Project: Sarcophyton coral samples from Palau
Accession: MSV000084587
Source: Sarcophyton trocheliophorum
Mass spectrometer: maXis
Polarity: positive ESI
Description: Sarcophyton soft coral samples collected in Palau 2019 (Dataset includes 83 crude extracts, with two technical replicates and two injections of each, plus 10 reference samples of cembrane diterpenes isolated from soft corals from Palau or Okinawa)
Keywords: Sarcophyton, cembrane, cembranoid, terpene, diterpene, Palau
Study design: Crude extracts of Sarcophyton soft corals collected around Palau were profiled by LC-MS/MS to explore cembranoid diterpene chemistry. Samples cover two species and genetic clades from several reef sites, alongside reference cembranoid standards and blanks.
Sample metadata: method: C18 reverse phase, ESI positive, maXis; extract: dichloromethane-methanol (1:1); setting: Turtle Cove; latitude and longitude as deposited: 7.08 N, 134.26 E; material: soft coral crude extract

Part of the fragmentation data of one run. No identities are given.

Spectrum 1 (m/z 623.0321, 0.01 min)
(289.930,6) / (331.943,10) / (351.951,7) / (393.963,16) / (413.969,12) / (415.966,10) / (455.983,13) / (457.980,4) / (475.990,17) / (477.986,29) / (540.004,81) / (541.007,8) / (558.015,26) / (623.032,100)

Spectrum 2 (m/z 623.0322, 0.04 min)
(287.935,5) / (289.930,5) / (331.943,12) / (351.951,7) / (393.963,19) / (413.970,12) / (415.965,13) / (455.982,16) / (475.989,20) / (477.985,31) / (540.004,84) / (541.006,10) / (558.014,28) / (623.032,100)

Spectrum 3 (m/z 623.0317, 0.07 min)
(289.929,5) / (331.943,11) / (351.949,6) / (393.963,17) / (413.969,11) / (415.965,12) / (455.982,16) / (457.978,5) / (475.990,21) / (477.985,34) / (540.004,87) / (541.007,10) / (558.014,28) / (623.031,100)

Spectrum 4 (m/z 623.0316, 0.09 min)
(289.930,6) / (331.942,10) / (351.949,6) / (393.963,19) / (413.969,10) / (415.964,11) / (455.982,16) / (457.976,5) / (475.989,16) / (477.985,31) / (540.003,82) / (541.005,8) / (558.014,28) / (623.032,100)

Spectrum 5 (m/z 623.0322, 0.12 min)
(289.930,5) / (331.942,10) / (351.952,7) / (393.962,18) / (413.971,12) / (415.966,10) / (455.982,15) / (457.979,6) / (475.990,21) / (477.985,31) / (540.004,86) / (541.006,11) / (558.014,26) / (623.032,100)

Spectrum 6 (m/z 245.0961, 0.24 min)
(137.043,31) / (138.049,7) / (150.052,20) / (151.060,9) / (155.056,8) / (163.062,8) / (184.062,23) / (185.069,7) / (186.078,100) / (187.081,8) / (199.087,7) / (209.072,11) / (230.072,29) / (245.096,45)

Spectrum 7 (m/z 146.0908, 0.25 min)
(58.027,2) / (60.041,2) / (84.010,1) / (84.045,4) / (87.008,2) / (98.063,2) / (102.060,2) / (114.026,1) / (118.057,1) / (119.886,3) / (128.042,11) / (129.048,3) / (144.075,47) / (146.091,100)

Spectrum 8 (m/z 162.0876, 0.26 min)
(75.009,1) / (82.029,1) / (84.993,5) / (100.042,1) / (101.028,3) / (102.059,21) / (103.007,6) / (104.010,1) / (114.993,1) / (115.030,1) / (116.077,16) / (117.080,1) / (160.074,7) / (162.087,100)

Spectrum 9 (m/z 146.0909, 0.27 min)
(60.043,3) / (62.943,4) / (84.046,3) / (86.025,3) / (87.009,3) / (99.992,5) / (101.014,5) / (115.023,4) / (119.887,7) / (128.041,11) / (130.052,4) / (137.901,6) / (144.075,50) / (146.091,100)

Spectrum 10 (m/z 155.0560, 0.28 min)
(68.011,4) / (95.027,21) / (109.044,100) / (110.052,59) / (111.058,8) / (137.043,10) / (155.056,39)

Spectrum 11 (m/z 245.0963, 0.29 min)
(136.035,6) / (137.043,34) / (150.053,19) / (151.061,9) / (155.054,7) / (163.061,8) / (184.061,27) / (185.069,7) / (186.078,100) / (187.081,11) / (199.085,8) / (209.072,9) / (230.071,30) / (245.096,49)

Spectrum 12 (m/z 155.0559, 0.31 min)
(68.011,4) / (95.026,22) / (109.044,100) / (110.052,63) / (111.057,7) / (137.044,9) / (155.056,41)

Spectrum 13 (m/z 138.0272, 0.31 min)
(64.998,4) / (65.993,2) / (66.996,2) / (77.997,18) / (79.005,10) / (80.013,2) / (92.015,41) / (93.022,24) / (94.031,62) / (95.034,4) / (96.011,4) / (110.028,17) / (136.013,5) / (138.027,100)

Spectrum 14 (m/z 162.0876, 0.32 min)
(91.019,10) / (98.063,7) / (102.059,33) / (103.006,10) / (114.062,6) / (116.077,14) / (117.042,9) / (128.034,5) / (134.910,5) / (143.048,11) / (144.053,24) / (145.057,7) / (160.074,11) / (162.087,100)

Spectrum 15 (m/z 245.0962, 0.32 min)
(84.993,13) / (137.043,39) / (138.028,7) / (138.048,7) / (150.052,25) / (155.056,8) / (163.062,9) / (183.054,7) / (184.062,25) / (186.078,100) / (187.079,9) / (209.071,13) / (230.072,31) / (245.096,46)

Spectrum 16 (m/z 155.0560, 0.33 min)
(68.011,4) / (95.027,22) / (109.044,100) / (110.052,60) / (111.059,8) / (137.043,8) / (155.056,46)

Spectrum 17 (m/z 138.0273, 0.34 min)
(64.999,7) / (67.016,2) / (77.997,7) / (79.005,9) / (92.015,31) / (93.023,16) / (94.031,61) / (95.034,6) / (96.011,6) / (110.028,16) / (120.018,2) / (121.059,2) / (123.028,3) / (138.027,100)

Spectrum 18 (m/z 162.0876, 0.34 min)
(91.019,6) / (101.028,6) / (102.058,27) / (103.006,19) / (116.076,17) / (117.039,9) / (119.057,7) / (126.978,7) / (131.057,5) / (160.072,12) / (162.087,100)

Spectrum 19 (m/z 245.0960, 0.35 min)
(114.097,7) / (137.043,33) / (150.053,22) / (151.058,9) / (163.062,8) / (168.065,8) / (168.115,7) / (184.063,22) / (186.078,100) / (199.086,8) / (209.071,12) / (214.162,9) / (230.071,33) / (245.095,47)

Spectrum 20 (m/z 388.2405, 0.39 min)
(133.073,20) / (145.074,25) / (147.054,26) / (147.091,33) / (149.068,22) / (157.074,19) / (161.071,19) / (171.093,21) / (249.076,19) / (327.183,21) / (359.173,21) / (371.172,21) / (372.237,20) / (388.238,100)

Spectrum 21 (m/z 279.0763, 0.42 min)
(92.015,34) / (95.026,4) / (108.012,60) / (109.016,4) / (122.042,9) / (123.049,3) / (124.057,100) / (125.060,6) / (155.986,42) / (186.011,33) / (204.023,52) / (205.026,4) / (213.094,22) / (279.077,14)

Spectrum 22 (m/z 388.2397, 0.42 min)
(93.036,18) / (105.039,15) / (119.055,13) / (121.032,15) / (121.072,13) / (123.050,19) / (135.053,25) / (145.075,13) / (157.074,15) / (161.071,29) / (165.066,18) / (203.086,22) / (372.242,14) / (388.242,100)

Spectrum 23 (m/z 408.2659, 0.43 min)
(105.038,24) / (131.057,32) / (133.073,27) / (139.048,23) / (145.074,34) / (147.054,23) / (159.056,30) / (161.071,100) / (219.120,23) / (336.241,28) / (389.186,24) / (406.189,26) / (406.249,48) / (408.266,56)

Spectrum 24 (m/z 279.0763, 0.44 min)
(92.015,38) / (95.027,5) / (107.029,3) / (108.013,67) / (109.015,4) / (122.041,8) / (124.057,100) / (125.043,4) / (125.060,6) / (155.986,44) / (186.011,31) / (204.023,48) / (213.093,19) / (279.076,12)

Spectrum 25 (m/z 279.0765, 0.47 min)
(92.015,47) / (93.020,6) / (95.027,5) / (108.012,59) / (122.041,10) / (123.049,6) / (124.057,100) / (125.043,5) / (155.986,47) / (186.011,30) / (204.024,45) / (205.028,5) / (213.093,15) / (279.077,9)

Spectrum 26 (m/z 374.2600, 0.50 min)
(93.036,15) / (107.054,12) / (119.057,18) / (121.071,13) / (133.073,21) / (143.060,16) / (157.076,15) / (159.055,21) / (159.091,15) / (171.092,22) / (173.069,15) / (189.066,16) / (318.193,12) / (374.258,100)

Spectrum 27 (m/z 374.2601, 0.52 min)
(105.037,8) / (107.054,14) / (119.055,11) / (133.073,8) / (145.074,9) / (149.070,8) / (157.077,11) / (175.049,8) / (185.110,9) / (203.087,8) / (329.198,9) / (356.248,10) / (359.173,10) / (374.259,100)

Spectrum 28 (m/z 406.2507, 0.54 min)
(91.022,59) / (143.057,64) / (159.091,70) / (161.072,73) / (163.086,60) / (165.067,97) / (187.088,68) / (360.209,100) / (375.167,80) / (387.170,67) / (388.239,60) / (389.190,94) / (404.235,66) / (406.254,88)

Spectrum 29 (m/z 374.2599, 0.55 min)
(79.017,12) / (105.036,19) / (107.053,22) / (121.071,13) / (131.056,17) / (133.070,12) / (135.052,13) / (145.075,15) / (147.091,13) / (149.068,13) / (153.065,20) / (175.089,20) / (185.108,14) / (374.259,100)

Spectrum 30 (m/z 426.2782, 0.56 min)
(105.040,10) / (107.054,16) / (109.034,9) / (119.056,10) / (123.049,15) / (131.058,17) / (137.035,10) / (142.057,11) / (157.074,11) / (177.069,13) / (189.103,15) / (367.180,18) / (424.267,15) / (426.280,100)

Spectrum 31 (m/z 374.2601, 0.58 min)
(93.035,41) / (95.015,46) / (119.055,40) / (135.051,38) / (138.065,33) / (145.074,54) / (149.070,41) / (157.077,53) / (169.076,54) / (175.086,46) / (201.105,35) / (357.194,35) / (372.179,41) / (374.260,100)

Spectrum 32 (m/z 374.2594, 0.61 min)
(81.033,14) / (91.021,18) / (95.016,20) / (105.039,26) / (107.052,21) / (109.034,19) / (135.053,18) / (147.092,19) / (149.069,18) / (157.076,26) / (161.071,18) / (175.088,21) / (356.248,21) / (374.262,100)

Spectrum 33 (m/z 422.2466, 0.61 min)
(161.071,6) / (192.082,8) / (205.093,5) / (206.095,7) / (207.106,10) / (220.112,5) / (343.178,6) / (358.227,38) / (359.230,9) / (361.216,8) / (376.239,100) / (377.241,18) / (389.185,16) / (422.243,8)

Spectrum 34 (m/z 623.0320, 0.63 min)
(289.930,7) / (331.943,11) / (351.949,8) / (393.963,21) / (413.969,12) / (415.966,12) / (455.982,18) / (457.978,6) / (475.989,22) / (477.983,28) / (540.004,86) / (541.007,9) / (558.016,32) / (623.033,100)

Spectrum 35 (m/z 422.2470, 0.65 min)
(151.050,11) / (159.092,6) / (164.118,5) / (192.079,5) / (206.095,5) / (207.103,7) / (358.229,21) / (359.228,6) / (361.216,8) / (374.221,10) / (376.239,100) / (377.243,17) / (389.187,15) / (422.242,8)

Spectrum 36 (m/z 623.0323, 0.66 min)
(289.929,7) / (331.942,11) / (351.950,7) / (393.963,23) / (413.972,12) / (415.965,13) / (455.983,19) / (457.979,5) / (475.989,22) / (477.985,35) / (540.004,83) / (541.006,11) / (558.014,31) / (623.032,100)

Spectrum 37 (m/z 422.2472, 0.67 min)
(95.051,16) / (119.055,11) / (121.070,10) / (150.103,10) / (151.051,21) / (164.119,18) / (207.104,10) / (358.226,25) / (374.223,13) / (376.239,100) / (377.244,27) / (378.249,9) / (389.185,49) / (390.187,15)

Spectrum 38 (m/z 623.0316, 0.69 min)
(289.929,6) / (331.941,11) / (351.951,8) / (393.962,17) / (413.969,11) / (415.966,10) / (455.981,17) / (457.978,6) / (475.990,18) / (477.985,32) / (540.003,82) / (541.006,9) / (558.015,24) / (623.031,100)

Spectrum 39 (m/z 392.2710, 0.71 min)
(95.051,25) / (105.038,25) / (107.054,38) / (119.060,35) / (135.054,40) / (143.059,27) / (145.075,28) / (157.076,27) / (161.071,29) / (163.050,26) / (177.066,29) / (390.188,47) / (390.257,33) / (392.273,100)

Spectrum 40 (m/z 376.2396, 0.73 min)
(105.038,26) / (107.054,26) / (119.055,41) / (133.073,26) / (143.058,29) / (157.075,23) / (169.076,24) / (171.095,29) / (255.121,21) / (275.111,30) / (289.128,28) / (317.124,44) / (374.190,59) / (376.239,100)

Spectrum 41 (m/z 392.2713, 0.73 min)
(93.036,36) / (109.032,37) / (119.056,66) / (131.057,39) / (145.073,44) / (147.056,32) / (157.073,32) / (159.089,35) / (161.071,60) / (183.096,39) / (389.185,42) / (390.185,100) / (390.252,46) / (392.271,84)

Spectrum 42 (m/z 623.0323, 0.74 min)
(289.929,7) / (331.943,11) / (351.950,8) / (393.964,21) / (413.970,13) / (415.966,13) / (455.982,18) / (457.978,9) / (475.990,21) / (477.985,39) / (540.004,95) / (541.008,10) / (558.014,29) / (623.032,100)

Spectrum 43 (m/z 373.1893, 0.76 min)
(95.015,7) / (95.055,5) / (121.071,5) / (131.057,5) / (143.057,7) / (145.074,5) / (171.094,7) / (195.058,5) / (229.905,5) / (289.123,6) / (317.123,18) / (317.159,5) / (371.172,32) / (373.190,100)

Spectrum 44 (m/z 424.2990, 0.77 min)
(93.037,41) / (117.040,33) / (119.055,38) / (143.058,36) / (145.076,34) / (161.071,67) / (165.066,36) / (201.106,35) / (378.252,38) / (389.185,38) / (391.202,43) / (422.221,39) / (422.281,37) / (424.300,100)

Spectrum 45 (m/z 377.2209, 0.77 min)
(91.020,5) / (95.015,5) / (107.053,6) / (119.055,7) / (123.051,5) / (131.058,7) / (145.074,6) / (161.071,5) / (317.124,19) / (339.183,7) / (359.208,14) / (375.169,21) / (375.202,23) / (377.220,100)

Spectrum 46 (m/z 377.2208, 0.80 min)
(105.037,16) / (123.053,9) / (133.073,9) / (137.068,9) / (145.074,13) / (159.089,8) / (183.093,8) / (191.082,9) / (317.121,24) / (359.173,12) / (359.210,11) / (375.170,47) / (375.204,53) / (377.220,100)

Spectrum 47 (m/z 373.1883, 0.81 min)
(81.032,5) / (105.037,5) / (107.053,6) / (135.054,5) / (145.073,6) / (147.092,6) / (162.070,5) / (185.110,6) / (317.127,16) / (343.185,5) / (355.176,13) / (359.176,5) / (371.172,34) / (373.189,100)

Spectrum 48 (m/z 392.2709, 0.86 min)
(95.016,30) / (105.037,38) / (133.074,25) / (161.071,44) / (175.093,25) / (183.092,30) / (199.128,27) / (361.189,30) / (362.191,25) / (374.191,33) / (374.255,33) / (389.185,42) / (390.188,100) / (392.267,77)

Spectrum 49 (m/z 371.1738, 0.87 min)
(95.015,8) / (97.031,7) / (107.053,9) / (119.055,7) / (131.057,6) / (133.076,6) / (147.091,11) / (157.076,8) / (169.077,7) / (269.924,7) / (327.144,7) / (353.160,10) / (369.160,8) / (371.174,100)

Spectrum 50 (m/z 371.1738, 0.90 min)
(93.037,8) / (107.053,7) / (119.056,8) / (133.072,9) / (143.059,7) / (145.073,8) / (147.092,8) / (149.071,10) / (189.068,7) / (201.103,7) / (315.139,7) / (355.184,9) / (369.193,13) / (371.174,100)

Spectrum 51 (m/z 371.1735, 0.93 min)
(93.036,7) / (95.052,7) / (105.037,6) / (107.054,6) / (119.054,6) / (125.032,5) / (131.057,9) / (133.072,6) / (145.073,8) / (147.090,8) / (149.070,8) / (173.071,5) / (369.193,6) / (371.173,100)

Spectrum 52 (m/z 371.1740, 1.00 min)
(95.052,7) / (107.053,8) / (133.073,7) / (145.074,9) / (149.069,7) / (153.064,9) / (159.091,10) / (173.075,6) / (187.089,8) / (247.916,7) / (327.142,6) / (355.178,11) / (369.153,7) / (371.173,100)

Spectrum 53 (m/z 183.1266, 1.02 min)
(72.043,100) / (84.925,13) / (90.913,5) / (97.936,25) / (107.054,5) / (113.932,24) / (115.025,6) / (122.919,7) / (128.911,6) / (136.926,6) / (140.927,6) / (152.998,5) / (155.059,6) / (176.960,19)

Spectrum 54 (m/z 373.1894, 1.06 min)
(107.056,10) / (109.070,6) / (145.073,8) / (157.075,6) / (159.092,11) / (161.071,7) / (198.085,7) / (225.108,8) / (329.165,10) / (343.182,6) / (355.174,6) / (357.193,8) / (371.174,61) / (373.189,100)

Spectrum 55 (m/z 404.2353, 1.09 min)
(119.055,5) / (121.033,3) / (147.052,5) / (161.035,3) / (163.108,3) / (192.078,3) / (193.086,3) / (207.106,4) / (330.233,4) / (358.227,100) / (359.231,19) / (387.174,4) / (402.218,4)

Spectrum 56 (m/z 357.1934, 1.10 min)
(185.112,3) / (301.128,100) / (302.133,9) / (355.175,8) / (355.215,7) / (357.193,52)

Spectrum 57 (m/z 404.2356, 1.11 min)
(105.038,4) / (109.033,5) / (119.055,5) / (157.074,4) / (171.094,5) / (175.088,4) / (207.103,5) / (301.162,4) / (330.227,4) / (358.227,100) / (359.179,4) / (359.228,22) / (360.238,7) / (402.212,5)

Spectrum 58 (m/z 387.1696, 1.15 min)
(163.047,17) / (165.068,14) / (313.134,15) / (329.122,14) / (341.124,37) / (341.168,25) / (343.140,18) / (357.160,18) / (359.178,31) / (360.181,15) / (369.154,30) / (371.176,40) / (385.157,22) / (387.168,100)

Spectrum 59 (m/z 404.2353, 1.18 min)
(105.038,4) / (107.052,4) / (139.049,3) / (145.075,4) / (163.053,3) / (170.129,7) / (192.081,5) / (206.098,4) / (207.102,5) / (220.113,5) / (301.164,4) / (330.230,4) / (358.228,100) / (359.231,21)

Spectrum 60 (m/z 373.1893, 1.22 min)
(119.055,8) / (131.058,7) / (135.049,7) / (157.074,8) / (315.146,14) / (328.212,13) / (329.161,13) / (331.140,11) / (343.174,9) / (355.172,9) / (357.162,14) / (358.188,11) / (371.172,35) / (373.190,100)

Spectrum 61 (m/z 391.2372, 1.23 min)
(105.038,2) / (107.055,2) / (119.054,2) / (133.073,2) / (149.070,3) / (341.161,2) / (343.142,4) / (359.172,2) / (359.210,4) / (361.224,3) / (371.173,3) / (373.193,3) / (389.185,16) / (391.237,100)

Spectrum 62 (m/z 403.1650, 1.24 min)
(157.074,8) / (215.049,8) / (257.060,11) / (329.121,7) / (357.121,7) / (358.228,36) / (359.224,10) / (369.159,100) / (370.160,16) / (371.140,8) / (371.172,9) / (373.155,8) / (401.186,7) / (403.164,26)

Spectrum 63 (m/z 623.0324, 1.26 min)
(289.929,6) / (331.942,12) / (351.951,9) / (393.963,18) / (413.970,11) / (415.965,12) / (455.981,19) / (457.977,4) / (475.990,20) / (477.985,33) / (540.004,84) / (541.008,9) / (558.016,30) / (623.031,100)

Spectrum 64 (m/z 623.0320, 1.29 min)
(289.929,5) / (331.942,10) / (351.949,9) / (393.962,21) / (413.969,12) / (415.966,11) / (455.982,16) / (457.978,6) / (475.990,19) / (477.984,34) / (540.004,90) / (541.006,10) / (558.015,26) / (623.032,100)

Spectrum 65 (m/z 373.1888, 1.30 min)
(119.054,7) / (133.034,8) / (147.057,9) / (149.070,9) / (195.095,7) / (205.099,9) / (315.178,7) / (317.163,8) / (327.142,10) / (328.212,10) / (341.165,9) / (357.192,12) / (371.173,62) / (373.189,100)

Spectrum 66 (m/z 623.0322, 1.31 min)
(291.142,7) / (331.942,9) / (351.949,8) / (393.963,19) / (413.970,12) / (415.965,14) / (455.983,17) / (457.979,6) / (475.988,17) / (477.985,32) / (540.004,87) / (541.006,11) / (558.014,32) / (623.032,100)

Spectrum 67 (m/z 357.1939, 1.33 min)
(121.035,4) / (123.051,4) / (143.056,4) / (159.054,4) / (161.071,5) / (163.048,5) / (182.087,4) / (291.146,7) / (301.127,25) / (339.180,6) / (341.163,4) / (355.179,23) / (355.213,15) / (357.192,100)

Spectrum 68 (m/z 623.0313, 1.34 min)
(289.929,5) / (331.943,9) / (351.951,6) / (393.963,20) / (413.970,13) / (415.964,11) / (455.981,15) / (475.989,19) / (477.985,31) / (478.983,4) / (540.003,86) / (541.005,10) / (558.015,27) / (623.032,100)

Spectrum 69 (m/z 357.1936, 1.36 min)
(109.036,7) / (123.054,6) / (129.039,6) / (143.058,9) / (147.090,9) / (149.071,5) / (166.096,5) / (241.005,5) / (301.127,13) / (337.164,6) / (339.190,8) / (355.177,27) / (355.210,13) / (357.194,100)

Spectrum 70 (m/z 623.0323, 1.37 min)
(289.930,7) / (331.942,10) / (351.951,8) / (393.963,22) / (413.971,12) / (415.966,14) / (455.982,17) / (457.977,6) / (475.989,19) / (477.984,32) / (540.004,84) / (541.006,10) / (558.015,30) / (623.032,100)

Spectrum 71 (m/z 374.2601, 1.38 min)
(93.035,77) / (105.037,77) / (130.975,68) / (143.059,69) / (145.075,100) / (149.069,84) / (161.073,76) / (169.077,79) / (315.143,75) / (327.152,82) / (329.163,97) / (341.167,74) / (372.179,78) / (374.261,75)

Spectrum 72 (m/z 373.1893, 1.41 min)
(147.089,11) / (157.076,12) / (159.052,8) / (161.072,9) / (161.104,10) / (259.114,8) / (301.126,8) / (315.144,16) / (327.151,16) / (329.162,17) / (355.176,14) / (355.941,10) / (371.174,84) / (373.189,100)

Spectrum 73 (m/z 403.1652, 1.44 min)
(145.075,6) / (195.093,6) / (257.061,13) / (287.108,6) / (343.179,6) / (357.156,19) / (358.227,6) / (369.157,100) / (370.165,11) / (373.155,7) / (385.173,6) / (387.169,7) / (401.187,9) / (403.164,26)

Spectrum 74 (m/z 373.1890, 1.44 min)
(91.020,6) / (119.054,9) / (131.059,7) / (233.096,11) / (247.914,8) / (275.113,9) / (327.142,7) / (329.163,9) / (343.143,8) / (343.180,8) / (353.167,6) / (357.162,7) / (371.172,48) / (373.191,100)

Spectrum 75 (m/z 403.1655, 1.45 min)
(175.049,7) / (231.048,5) / (257.061,9) / (353.160,6) / (357.120,8) / (357.157,12) / (358.229,6) / (359.170,7) / (369.158,100) / (370.160,16) / (371.143,5) / (371.169,8) / (401.187,5) / (403.168,18)

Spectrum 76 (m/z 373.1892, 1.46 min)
(93.037,7) / (105.035,7) / (107.052,8) / (120.948,8) / (131.057,8) / (133.072,11) / (145.074,16) / (147.053,10) / (157.079,8) / (217.100,9) / (275.111,15) / (341.161,15) / (371.176,27) / (373.188,100)

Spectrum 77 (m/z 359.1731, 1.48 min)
(105.038,3) / (131.058,2) / (135.052,2) / (137.068,2) / (155.061,2) / (157.079,2) / (171.097,2) / (177.066,3) / (183.099,2) / (191.049,2) / (301.126,2) / (339.181,2) / (357.194,21) / (359.173,100)

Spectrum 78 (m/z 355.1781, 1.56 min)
(93.038,8) / (105.037,10) / (121.073,7) / (128.996,8) / (135.052,9) / (137.067,10) / (143.057,6) / (145.073,13) / (159.091,12) / (183.094,6) / (185.108,6) / (225.133,6) / (339.181,7) / (355.177,100)

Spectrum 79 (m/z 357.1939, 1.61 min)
(91.019,2) / (105.038,2) / (107.053,2) / (109.035,2) / (131.057,3) / (133.072,2) / (143.057,2) / (145.075,4) / (159.008,2) / (171.097,2) / (196.070,2) / (355.180,16) / (355.214,10) / (357.194,100)

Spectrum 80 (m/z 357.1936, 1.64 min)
(80.997,5) / (91.021,4) / (105.038,5) / (107.053,6) / (119.055,4) / (133.072,4) / (143.055,6) / (145.075,7) / (159.054,4) / (169.079,5) / (175.089,6) / (355.179,22) / (355.214,10) / (357.194,100)

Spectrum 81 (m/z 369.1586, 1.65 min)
(81.036,4) / (93.033,4) / (105.038,6) / (107.053,4) / (109.070,6) / (119.055,5) / (133.071,4) / (137.031,4) / (143.059,8) / (147.052,4) / (153.064,5) / (161.070,6) / (209.111,4) / (369.160,100)

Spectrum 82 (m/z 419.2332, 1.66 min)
(299.143,3) / (313.122,3) / (329.125,4) / (343.178,3) / (357.157,4) / (359.208,24) / (360.214,7) / (371.173,4) / (373.152,9) / (385.154,3) / (387.167,4) / (417.182,8) / (417.219,3) / (419.234,100)

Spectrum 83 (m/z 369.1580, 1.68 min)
(81.033,10) / (91.018,9) / (107.052,9) / (109.033,10) / (123.051,9) / (135.055,6) / (137.070,9) / (145.075,11) / (149.071,10) / (151.049,7) / (157.075,11) / (161.072,6) / (175.089,6) / (369.157,100)

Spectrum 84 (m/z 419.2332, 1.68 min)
(160.067,7) / (171.095,8) / (271.117,15) / (299.146,11) / (357.197,9) / (359.209,41) / (360.219,8) / (373.152,29) / (375.193,6) / (387.166,17) / (389.186,13) / (417.180,26) / (417.213,21) / (419.233,100)

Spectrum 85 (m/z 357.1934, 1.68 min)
(91.021,6) / (105.037,10) / (107.020,7) / (107.057,6) / (121.073,9) / (134.075,8) / (143.058,6) / (145.073,10) / (173.108,10) / (197.112,8) / (199.125,6) / (355.178,39) / (355.215,16) / (357.193,100)

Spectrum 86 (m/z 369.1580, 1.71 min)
(100.940,10) / (105.037,15) / (107.053,11) / (119.055,15) / (121.072,10) / (131.056,9) / (133.074,13) / (135.056,9) / (145.076,16) / (159.091,9) / (161.071,17) / (171.097,7) / (247.915,8) / (369.157,100)

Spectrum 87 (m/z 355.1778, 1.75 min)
(79.019,8) / (93.035,9) / (105.037,13) / (107.054,9) / (109.033,11) / (131.059,8) / (135.051,14) / (139.047,9) / (145.072,8) / (147.056,7) / (157.076,9) / (159.092,9) / (275.116,10) / (355.177,100)

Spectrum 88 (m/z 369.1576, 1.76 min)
(105.038,3) / (107.053,3) / (109.034,3) / (109.069,3) / (119.055,4) / (131.058,4) / (135.056,4) / (149.069,4) / (151.050,4) / (157.075,3) / (159.093,4) / (163.048,3) / (189.076,3) / (369.158,100)

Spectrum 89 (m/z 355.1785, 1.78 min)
(105.037,34) / (107.054,13) / (121.035,10) / (121.069,17) / (131.058,20) / (145.072,15) / (147.089,13) / (149.069,26) / (157.076,12) / (159.089,11) / (161.070,13) / (199.089,11) / (337.172,12) / (355.178,100)

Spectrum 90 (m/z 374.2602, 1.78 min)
(105.039,20) / (119.055,22) / (121.033,13) / (131.057,25) / (133.074,18) / (147.091,19) / (159.056,13) / (159.091,14) / (161.073,23) / (163.050,13) / (166.063,17) / (327.146,14) / (372.181,17) / (374.260,100)

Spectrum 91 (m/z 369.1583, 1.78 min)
(105.038,7) / (131.055,5) / (133.072,7) / (145.073,7) / (149.030,4) / (150.077,6) / (153.066,5) / (157.076,5) / (161.070,4) / (183.094,5) / (197.112,4) / (289.930,4) / (355.940,5) / (369.157,100)
